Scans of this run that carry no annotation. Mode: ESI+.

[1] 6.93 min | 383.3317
191.1793(0.60)
175.1483(0.60)
161.1324(0.64)
149.1324(0.46)
147.1169(0.43)
135.1168(0.52)
133.1012(0.52)
121.1014(0.77)
119.0857(1.00)
109.1015(0.60)
107.0859(0.57)
105.0702(0.49)
95.0859(1.00)
81.0704(0.84)

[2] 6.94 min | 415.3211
195.1378(0.44)
177.1274(0.51)
161.1324(0.37)
159.1167(0.29)
149.1325(0.36)
147.1170(0.44)
135.1169(1.00)
133.1012(0.53)
121.1013(0.68)
119.0858(0.31)
109.1014(0.62)
107.0858(0.58)
95.0859(0.81)
81.0703(0.37)

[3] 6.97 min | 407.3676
407.3682(0.29)
203.1791(0.27)
189.1636(0.41)
161.1324(0.34)
149.1324(0.29)
137.1324(0.30)
135.1167(0.38)
123.1169(0.32)
121.1013(0.39)
119.0857(0.27)
109.1014(0.63)
107.0858(0.39)
95.0859(1.00)
81.0704(0.45)

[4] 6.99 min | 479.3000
450.8029(0.27)
419.2779(1.00)
363.2507(0.53)
117.0549(0.28)
109.1016(0.29)
107.0857(0.36)
95.0861(0.51)
81.0706(0.40)
69.0708(0.32)
57.0705(0.37)

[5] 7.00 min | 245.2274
245.2273(1.00)
175.1488(0.52)
163.1487(0.43)
161.1331(0.88)
149.1330(0.31)
147.1174(0.54)
133.1017(0.75)
121.1018(0.72)
119.0862(0.43)
107.0863(0.43)
95.0863(0.66)
93.0706(0.48)
81.0707(0.58)
67.0551(0.39)

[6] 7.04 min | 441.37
203.1797(0.29)
191.1799(0.32)
149.1326(0.27)
147.1169(0.27)
137.1326(0.44)
135.1170(0.47)
133.1014(0.33)
123.1171(0.38)
121.1015(0.51)
119.0859(0.25)
109.1016(0.56)
107.0860(0.42)
95.0860(1.00)
81.0705(0.76)

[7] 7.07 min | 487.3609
487.3590(1.00)
305.1570(0.01)
135.1162(0.01)
109.1014(0.01)
107.0857(0.01)
95.0857(0.01)
81.0703(0.01)

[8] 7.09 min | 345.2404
345.2405(1.00)
138.0287(0.16)
121.1017(0.05)
109.1014(0.08)
107.0857(0.04)
99.8952(0.04)
95.0860(0.08)
81.0706(0.06)
69.0704(0.05)
57.0705(0.06)

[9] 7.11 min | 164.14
164.1433(1.00)
147.0440(0.03)
135.0441(0.02)
131.9742(0.19)
115.9431(0.02)
113.9639(0.74)
99.9483(0.02)
90.9481(0.08)
72.9377(0.21)

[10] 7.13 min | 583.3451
583.3448(1.00)
470.4455(0.01)
301.0908(0.01)
227.0529(0.02)
95.0861(0.02)
81.0705(0.01)
67.0548(0.01)
65.0783(0.01)

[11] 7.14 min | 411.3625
393.3511(0.41)
327.0777(0.67)
229.1948(0.73)
215.1792(0.45)
189.1638(0.57)
147.1168(0.41)
135.1168(0.72)
133.1013(0.46)
121.1013(0.69)
119.0857(0.44)
109.1014(0.87)
107.0858(0.53)
95.0859(1.00)
81.0703(0.63)

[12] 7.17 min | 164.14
164.1433(1.00)
154.9903(0.02)
147.0440(0.02)
133.9535(0.02)
131.9743(0.17)
115.9431(0.02)
113.9639(0.72)
99.9484(0.02)
90.9481(0.07)
72.9377(0.19)
63.9294(0.02)

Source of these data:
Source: Euphorbiaceae
Instrument: Q-Exactive Plus
Preparation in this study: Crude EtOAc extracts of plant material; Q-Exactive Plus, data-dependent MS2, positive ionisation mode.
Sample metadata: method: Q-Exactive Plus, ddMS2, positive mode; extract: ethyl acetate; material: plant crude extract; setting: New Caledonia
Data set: New Caledonian Euphorbiaceae part1
